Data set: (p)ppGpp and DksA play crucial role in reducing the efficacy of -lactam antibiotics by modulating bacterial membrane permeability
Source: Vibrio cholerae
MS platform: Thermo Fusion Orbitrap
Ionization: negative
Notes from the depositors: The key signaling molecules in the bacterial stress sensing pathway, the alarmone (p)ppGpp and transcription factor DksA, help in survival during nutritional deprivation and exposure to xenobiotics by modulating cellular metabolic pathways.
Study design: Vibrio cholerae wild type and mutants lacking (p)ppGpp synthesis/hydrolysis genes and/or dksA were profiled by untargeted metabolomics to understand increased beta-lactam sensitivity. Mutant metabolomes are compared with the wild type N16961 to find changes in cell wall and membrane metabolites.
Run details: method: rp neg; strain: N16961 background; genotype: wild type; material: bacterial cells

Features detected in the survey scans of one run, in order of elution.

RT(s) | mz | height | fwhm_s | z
3 | 205.923 | 2.4e4 | 11 | -
3 | 304.909 | 1.9e4 | 20 | -
3 | 178.904 | 1.5e4 | 20 | -
7 | 168.887 | 1.3e4 | 21 | -
7 | 186.934 | 1.2e4 | 25 | -
8 | 686.752 | 5.7e3 | 11 | -
8 | 188.942 | 5.2e3 | 25 | -
8 | 327.907 | 4.2e3 | 23 | -
10 | 186.898 | 2.6e4 | 24 | -
10 | 489.824 | 9.6e3 | 19 | -
10 | 90.774 | 4.9e3 | 18 | -
10 | 464.802 | 4.2e3 | 12 | -
10 | 342.877 | 4.2e3 | 21 | -
10 | 216.884 | 3.7e3 | 12 | -
12 | 212.885 | 1.6e4 | 27 | -
12 | 337.877 | 7.5e3 | 11 | -
12 | 407.826 | 5.0e3 | 19 | -
12 | 354.891 | 3.7e3 | 9 | -
12 | 171.103 | 3.5e3 | 23 | -
14 | 540.821 | 1.4e4 | 21 | -
14 | 462.805 | 1.1e4 | 21 | -
14 | 91.015 | 1.1e4 | 23 | -
14 | 223.900 | 4.3e3 | 23 | -
14 | 325.907 | 3.8e3 | 19 | -
14 | 163.040 | 3.4e3 | 25 | -
16 | 519.779 | 4.0e3 | 9 | -
16 | 530.792 | 3.5e3 | 18 | -
17 | 337.863 | 9.2e3 | 9 | -
17 | 179.981 | 4.3e3 | 23 | -
17 | 169.087 | 3.2e3 | 16 | -
19 | 141.868 | 1.5e4 | 23 | -
19 | 196.944 | 5.4e3 | 11 | -
19 | 160.844 | 4.3e3 | 25 | -
19 | 172.958 | 3.8e3 | 16 | -
19 | 602.792 | 3.5e3 | 12 | -
19 | 204.932 | 2.8e3 | 12 | -
21 | 411.881 | 8.6e3 | 28 | -
21 | 138.860 | 7.1e3 | 18 | -
21 | 158.847 | 6.7e3 | 21 | -
21 | 303.896 | 5.5e3 | 21 | -
21 | 608.809 | 4.6e3 | 16 | -
21 | 542.822 | 4.3e3 | 14 | -
21 | 124.040 | 3.4e3 | 16 | -
21 | 289.890 | 3.4e3 | 21 | -
21 | 257.955 | 2.9e3 | 12 | -
23 | 90.994 | 7.8e3 | 28 | -
23 | 384.862 | 7.4e3 | 16 | -
23 | 443.831 | 6.9e3 | 18 | -
23 | 161.885 | 6.4e3 | 14 | -
23 | 98.956 | 5.2e3 | 25 | -
23 | 230.766 | 5.2e3 | 12 | -
23 | 126.890 | 3.4e3 | 14 | -
23 | 141.019 | 3.3e3 | 18 | -
23 | 199.098 | 3.0e3 | 14 | -
23 | 263.956 | 3.0e3 | 9 | -
24 | 91.014 | 2.0e4 | 19 | -
24 | 90.996 | 1.2e4 | 19 | -
24 | 232.764 | 7.2e3 | 11 | -
24 | 136.894 | 7.1e3 | 25 | -
24 | 234.762 | 5.6e3 | 12 | -
24 | 115.015 | 4.6e3 | 27 | -
24 | 193.927 | 4.0e3 | 18 | -
24 | 137.036 | 3.6e3 | 25 | -
24 | 138.890 | 3.4e3 | 16 | -
26 | 243.899 | 2.8e4 | 16 | -
26 | 209.919 | 1.9e4 | 19 | -
26 | 164.836 | 1.8e4 | 27 | -
26 | 136.862 | 1.0e4 | 18 | -
26 | 456.861 | 6.1e3 | 25 | -
26 | 216.880 | 5.8e3 | 14 | -
26 | 340.860 | 4.6e3 | 9 | -
26 | 326.847 | 3.8e3 | 7 | -
26 | 168.949 | 3.3e3 | 21 | -
26 | 366.870 | 3.0e3 | 19 | -
28 | 252.916 | 2.5e4 | 12 | -
28 | 257.914 | 2.0e4 | 12 | -
28 | 226.909 | 2.0e4 | 21 | -
28 | 221.947 | 1.1e4 | 11 | -
28 | 182.900 | 1.1e4 | 18 | -
28 | 245.895 | 1.0e4 | 16 | -
28 | 261.851 | 9.7e3 | 9 | -
28 | 353.896 | 9.0e3 | 12 | -
28 | 91.235 | 9.0e3 | 21 | -
28 | 257.857 | 7.5e3 | 14 | -
28 | 165.929 | 7.4e3 | 14 | -
28 | 256.893 | 7.0e3 | 9 | -
28 | 101.941 | 6.4e3 | 12 | -
28 | 121.944 | 5.6e3 | 16 | -
28 | 223.963 | 5.4e3 | 23 | -
28 | 162.893 | 4.6e3 | 18 | -
28 | 300.919 | 3.9e3 | 27 | -
28 | 455.787 | 3.9e3 | 14 | -
30 | 303.914 | 2.5e4 | 16 | -
30 | 118.927 | 1.7e4 | 12 | -
30 | 309.857 | 1.7e4 | 12 | -
30 | 348.859 | 1.4e4 | 16 | -
30 | 335.891 | 1.2e4 | 14 | -
30 | 163.941 | 1.1e4 | 12 | -
30 | 307.891 | 9.8e3 | 11 | -
30 | 262.912 | 9.5e3 | 16 | -
30 | 416.847 | 9.2e3 | 14 | -
30 | 242.888 | 7.9e3 | 11 | -
30 | 275.919 | 7.1e3 | 12 | -
30 | 124.894 | 7.1e3 | 23 | -
30 | 325.862 | 6.1e3 | 9 | -
30 | 152.925 | 5.1e3 | 16 | -
30 | 356.831 | 5.0e3 | 9 | -
30 | 189.871 | 5.0e3 | 7 | -
30 | 289.886 | 4.7e3 | 9 | -
30 | 113.061 | 3.9e3 | 16 | -
30 | 177.913 | 3.9e3 | 18 | -
30 | 130.944 | 3.9e3 | 16 | -
30 | 208.932 | 3.8e3 | 11 | -
31 | 233.931 | 3.3e4 | 14 | -
31 | 114.934 | 2.2e4 | 14 | -
31 | 257.819 | 2.0e4 | 7 | -
31 | 255.822 | 1.9e4 | 7 | -
31 | 119.947 | 1.7e4 | 30 | -
31 | 267.848 | 1.6e4 | 11 | -
31 | 221.843 | 1.6e4 | 9 | -
31 | 205.936 | 1.2e4 | 11 | -
31 | 277.905 | 9.3e3 | 9 | -
31 | 224.921 | 9.3e3 | 11 | -
31 | 231.871 | 8.8e3 | 12 | -
31 | 143.935 | 8.0e3 | 14 | -
31 | 259.816 | 7.8e3 | 9 | -
31 | 195.811 | 6.2e3 | 7 | -
31 | 232.859 | 4.8e3 | 7 | -
31 | 249.942 | 4.7e3 | 27 | -
33 | 365.885 | 3.0e4 | 7 | -
37 | 502.851 | 2.9e4 | 7 | -
39 | 189.088 | 1.3e4 | 12 | -
42 | 98.974 | 2.0e4 | 7 | -
42 | 167.837 | 1.9e4 | 19 | -
44 | 289.032 | 2.5e4 | 23 | -
44 | 196.976 | 1.9e4 | 7 | -
44 | 211.001 | 1.5e4 | 7 | -
44 | 160.844 | 1.4e4 | 23 | -
44 | 166.833 | 1.2e4 | 14 | -
44 | 161.842 | 1.2e4 | 12 | -
46 | 257.007 | 2.7e4 | 21 | -
46 | 196.895 | 2.0e4 | 9 | -
46 | 225.062 | 2.0e4 | 7 | -
46 | 177.845 | 1.1e4 | 16 | -
46 | 179.842 | 9.1e3 | 16 | -
46 | 369.000 | 6.8e3 | 35 | -
47 | 154.898 | 1.6e4 | 12 | -
47 | 187.874 | 1.3e4 | 12 | -
47 | 465.973 | 1.3e4 | 7 | -
47 | 207.051 | 1.2e4 | 11 | -
47 | 168.949 | 9.2e3 | 14 | -
47 | 219.863 | 8.3e3 | 11 | -
47 | 271.023 | 7.6e3 | 7 | -
49 | 283.079 | 3.2e4 | 5 | -
49 | 601.139 | 2.8e4 | 7 | -
49 | 142.051 | 1.6e4 | 7 | -
49 | 402.995 | 1.5e4 | 28 | -
49 | 231.863 | 1.1e4 | 11 | -
49 | 165.844 | 1.1e4 | 16 | -
49 | 218.067 | 1.0e4 | 7 | -
49 | 196.944 | 1.0e4 | 12 | -
49 | 211.831 | 8.6e3 | 12 | -
49 | 237.898 | 4.5e3 | 30 | -
51 | 163.847 | 3.2e4 | 14 | -
51 | 227.894 | 3.1e4 | 16 | -
51 | 135.902 | 2.9e4 | 12 | -
51 | 125.873 | 2.6e4 | 16 | -
51 | 114.934 | 2.4e4 | 117 | -
51 | 224.827 | 2.3e4 | 16 | -
51 | 166.975 | 1.9e4 | 11 | -
51 | 290.088 | 1.8e4 | 7 | -
51 | 136.910 | 1.7e4 | 12 | -
51 | 243.099 | 1.7e4 | 9 | -
51 | 127.870 | 1.6e4 | 16 | -
51 | 241.892 | 1.5e4 | 44 | -
51 | 524.939 | 1.5e4 | 28 | -
51 | 203.844 | 1.4e4 | 16 | -
51 | 421.946 | 1.4e4 | 5 | -
51 | 658.986 | 1.4e4 | 9 | -
51 | 136.894 | 1.3e4 | 23 | -
51 | 345.011 | 1.3e4 | 18 | -
51 | 118.927 | 1.3e4 | 136 | -
51 | 130.944 | 1.2e4 | 12 | -
51 | 385.041 | 1.2e4 | 5 | -
51 | 103.004 | 1.1e4 | 21 | -
51 | 137.899 | 9.7e3 | 16 | -
51 | 226.824 | 8.8e3 | 11 | -
51 | 232.859 | 8.6e3 | 18 | -
51 | 640.068 | 8.4e3 | 7 | -
51 | 243.028 | 7.9e3 | 11 | -
51 | 279.767 | 5.8e3 | 11 | -
51 | 159.860 | 5.8e3 | 18 | -
51 | 126.890 | 5.1e3 | 12 | -
53 | 197.902 | 2.6e4 | 21 | -
53 | 222.830 | 2.2e4 | 16 | -
53 | 170.871 | 2.0e4 | 12 | -
53 | 254.935 | 2.0e4 | 5 | -
53 | 319.846 | 2.0e4 | 7 | -
53 | 279.875 | 1.6e4 | 5 | -
53 | 91.014 | 1.4e4 | 9 | -
53 | 172.868 | 1.4e4 | 12 | -
53 | 311.027 | 1.4e4 | 14 | -
53 | 371.092 | 1.2e4 | 7 | -
53 | 156.007 | 1.1e4 | 5 | -
53 | 182.897 | 1.1e4 | 14 | -
53 | 282.880 | 1.1e4 | 9 | -
53 | 252.987 | 1.0e4 | 9 | -
53 | 587.030 | 1.0e4 | 14 | -
53 | 281.872 | 8.8e3 | 14 | -
53 | 124.894 | 8.5e3 | 14 | -
53 | 126.881 | 8.2e3 | 12 | -
53 | 166.924 | 7.8e3 | 12 | -
53 | 182.900 | 7.5e3 | 14 | -
53 | 213.889 | 6.2e3 | 7 | -
53 | 136.862 | 6.1e3 | 50 | -
54 | 146.923 | 2.3e4 | 11 | -
54 | 212.955 | 2.2e4 | 7 | -
54 | 252.973 | 2.0e4 | 9 | -
54 | 297.850 | 1.7e4 | 9 | -
54 | 253.827 | 1.6e4 | 12 | -
54 | 230.991 | 1.3e4 | 9 | -
54 | 122.894 | 1.0e4 | 21 | -
54 | 177.913 | 9.9e3 | 16 | -
54 | 261.813 | 9.6e3 | 11 | -
54 | 714.068 | 7.7e3 | 7 | -
54 | 289.890 | 5.8e3 | 7 | -
56 | 164.957 | 2.8e4 | 46 | -
56 | 222.984 | 2.6e4 | 11 | -
56 | 256.822 | 1.6e4 | 11 | -
56 | 258.819 | 1.6e4 | 12 | -
56 | 224.911 | 1.4e4 | 9 | -
56 | 311.000 | 1.4e4 | 9 | -
56 | 261.873 | 1.3e4 | 9 | -
56 | 202.978 | 1.2e4 | 11 | -
56 | 224.907 | 1.2e4 | 9 | -
56 | 341.929 | 1.1e4 | 9 | -
56 | 273.942 | 1.1e4 | 9 | -
56 | 252.964 | 9.8e3 | 9 | -
56 | 248.922 | 8.7e3 | 51 | -
56 | 581.050 | 8.2e3 | 9 | -
56 | 154.996 | 6.6e3 | 7 | -
56 | 262.973 | 4.5e3 | 28 | -
56 | 223.840 | 4.3e3 | 11 | -
58 | 187.942 | 3.3e4 | 16 | -
58 | 71.014 | 3.0e4 | 16 | -
58 | 319.947 | 2.9e4 | 11 | -
58 | 299.919 | 1.5e4 | 81 | -
58 | 216.967 | 1.4e4 | 11 | -
58 | 281.914 | 1.1e4 | 7 | -
58 | 283.903 | 8.3e3 | 11 | -
58 | 272.932 | 8.2e3 | 11 | -
58 | 391.900 | 7.4e3 | 39 | -
58 | 302.049 | 7.3e3 | 12 | -
58 | 620.054 | 6.6e3 | 28 | -
58 | 300.927 | 6.3e3 | 7 | -
58 | 367.907 | 5.7e3 | 12 | -
58 | 174.983 | 5.4e3 | 7 | -
58 | 393.044 | 5.3e3 | 9 | -
58 | 170.833 | 5.0e3 | 21 | -
60 | 234.939 | 1.7e4 | 11 | -
60 | 479.032 | 1.7e4 | 11 | -
60 | 215.937 | 9.9e3 | 9 | -
60 | 353.930 | 9.1e3 | 9 | -
60 | 255.929 | 8.7e3 | 9 | -
60 | 172.073 | 7.1e3 | 12 | -
60 | 173.009 | 5.0e3 | 7 | -
60 | 236.935 | 4.8e3 | 7 | -
62 | 305.856 | 3.2e4 | 12 | -
62 | 343.948 | 3.1e4 | 12 | -
62 | 307.853 | 3.0e4 | 11 | -
62 | 491.032 | 1.5e4 | 9 | -
62 | 309.850 | 1.1e4 | 9 | -
62 | 242.991 | 1.1e4 | 14 | -
62 | 301.032 | 8.1e3 | 7 | -
63 | 299.932 | 1.3e4 | 11 | -
63 | 204.970 | 1.1e4 | 11 | -
63 | 200.950 | 1.0e4 | 12 | -
63 | 175.025 | 9.1e3 | 14 | -
63 | 273.873 | 8.0e3 | 12 | -
63 | 408.006 | 6.1e3 | 14 | -
63 | 267.884 | 3.8e3 | 11 | -
63 | 193.035 | 3.6e3 | 41 | -
65 | 227.104 | 3.0e4 | 9 | -
65 | 234.910 | 1.8e4 | 14 | -
65 | 267.096 | 1.6e4 | 7 | -
65 | 279.908 | 1.3e4 | 16 | -
65 | 232.988 | 1.2e4 | 16 | -
65 | 480.077 | 1.1e4 | 9 | -
65 | 362.876 | 9.3e3 | 48 | -
65 | 260.983 | 8.3e3 | 18 | -
65 | 314.994 | 6.7e3 | 9 | -
65 | 356.982 | 6.5e3 | 7 | -
65 | 145.035 | 5.0e3 | 12 | -
65 | 137.035 | 4.8e3 | 11 | -
65 | 257.857 | 4.2e3 | 18 | -
65 | 261.929 | 4.0e3 | 9 | -
67 | 202.973 | 3.0e4 | 18 | -
67 | 227.937 | 2.9e4 | 14 | -
67 | 444.033 | 2.5e4 | 18 | -
67 | 285.942 | 2.1e4 | 14 | -
67 | 228.967 | 2.1e4 | 12 | -
67 | 261.942 | 1.8e4 | 14 | -
67 | 246.940 | 1.6e4 | 12 | -
67 | 502.073 | 1.6e4 | 7 | -
67 | 482.102 | 1.4e4 | 11 | -
67 | 217.952 | 1.3e4 | 16 | -
67 | 264.973 | 1.2e4 | 14 | -
67 | 267.929 | 1.1e4 | 14 | -
67 | 99.926 | 1.1e4 | 124 | -
67 | 224.955 | 1.0e4 | 14 | -
67 | 260.994 | 8.8e3 | 9 | -
67 | 355.948 | 8.8e3 | 11 | -
67 | 357.924 | 7.8e3 | 14 | -
67 | 264.964 | 7.6e3 | 11 | -
67 | 236.907 | 7.4e3 | 9 | -
67 | 411.935 | 7.2e3 | 9 | -
67 | 302.971 | 7.1e3 | 12 | -
67 | 248.935 | 7.0e3 | 12 | -
67 | 217.035 | 6.8e3 | 19 | -
67 | 200.934 | 6.2e3 | 12 | -
67 | 296.954 | 6.0e3 | 11 | -
67 | 328.983 | 5.9e3 | 9 | -
67 | 306.927 | 5.7e3 | 9 | -
67 | 287.942 | 5.3e3 | 11 | -
67 | 266.922 | 4.3e3 | 7 | -
67 | 284.838 | 4.1e3 | 9 | -
69 | 134.047 | 3.2e4 | 74 | -
69 | 233.030 | 2.6e4 | 23 | -
69 | 335.000 | 1.7e4 | 12 | -
69 | 544.989 | 1.7e4 | 11 | 1
69 | 312.927 | 1.2e4 | 14 | -
69 | 536.042 | 1.2e4 | 11 | -
69 | 339.919 | 1.1e4 | 14 | -
69 | 212.989 | 1.1e4 | 12 | -
69 | 251.974 | 1.0e4 | 14 | -
69 | 510.088 | 1.0e4 | 9 | -
69 | 145.036 | 8.3e3 | 14 | -
69 | 344.956 | 8.0e3 | 9 | -
69 | 214.070 | 7.6e3 | 9 | -
69 | 144.993 | 6.5e3 | 9 | -
69 | 91.235 | 6.5e3 | 16 | -
69 | 118.933 | 4.3e3 | 16 | -
70 | 371.092 | 1.2e4 | 9 | -
70 | 346.137 | 6.7e3 | 14 | -
70 | 345.981 | 5.0e3 | 11 | -
72 | 709.114 | 2.2e4 | 11 | 1
72 | 187.072 | 2.0e4 | 9 | -
72 | 100.933 | 1.8e4 | 90 | -
72 | 218.030 | 8.5e3 | 7 | -
72 | 198.936 | 7.9e3 | 156 | -
72 | 490.817 | 7.8e3 | 42 | -
72 | 462.025 | 7.6e3 | 14 | -
72 | 349.064 | 7.4e3 | 14 | -
72 | 243.062 | 7.1e3 | 9 | -
72 | 731.096 | 6.4e3 | 9 | -
72 | 461.963 | 4.8e3 | 12 | -
72 | 116.921 | 4.4e3 | 16 | -
72 | 515.969 | 3.4e3 | 11 | -
74 | 512.961 | 1.9e4 | 18 | 1
74 | 161.045 | 1.9e4 | 14 | -
74 | 91.014 | 1.6e4 | 60 | -
74 | 257.044 | 1.6e4 | 9 | -
74 | 406.012 | 1.3e4 | 16 | -
74 | 493.987 | 1.1e4 | 14 | -
74 | 430.017 | 1.0e4 | 16 | -
74 | 91.013 | 1.0e4 | 16 | -
74 | 466.015 | 7.3e3 | 14 | -
74 | 345.977 | 6.9e3 | 12 | -
74 | 486.984 | 6.9e3 | 14 | -
74 | 536.823 | 6.8e3 | 65 | -
74 | 149.045 | 6.5e3 | 9 | -
74 | 495.982 | 6.2e3 | 14 | -
74 | 449.977 | 5.4e3 | 9 | -
74 | 746.031 | 5.3e3 | 11 | -
74 | 284.063 | 4.4e3 | 9 | -
74 | 126.905 | 3.8e3 | 11 | -
74 | 562.943 | 3.3e3 | 11 | -
76 | 431.034 | 3.2e4 | 18 | -
76 | 409.052 | 2.9e4 | 18 | -
76 | 715.101 | 2.6e4 | 14 | -
76 | 221.067 | 1.9e4 | 9 | -
76 | 444.024 | 9.2e3 | 16 | -
76 | 540.961 | 8.4e3 | 14 | -
76 | 434.944 | 6.5e3 | 12 | -
76 | 466.006 | 5.8e3 | 14 | -
76 | 472.002 | 5.2e3 | 16 | -
76 | 485.974 | 4.7e3 | 9 | -
76 | 580.948 | 4.6e3 | 11 | -
77 | 174.002 | 3.0e4 | 7 | -
77 | 482.031 | 3.0e4 | 16 | -
77 | 213.889 | 2.5e4 | 7 | -
77 | 146.983 | 2.2e4 | 7 | -
77 | 188.949 | 2.0e4 | 7 | -
77 | 490.979 | 1.9e4 | 18 | 1
77 | 218.982 | 1.7e4 | 7 | -
77 | 204.993 | 1.5e4 | 7 | -
77 | 215.886 | 1.5e4 | 7 | -
77 | 283.930 | 1.2e4 | 7 | -
77 | 476.014 | 1.1e4 | 16 | -
77 | 189.957 | 1.1e4 | 7 | -
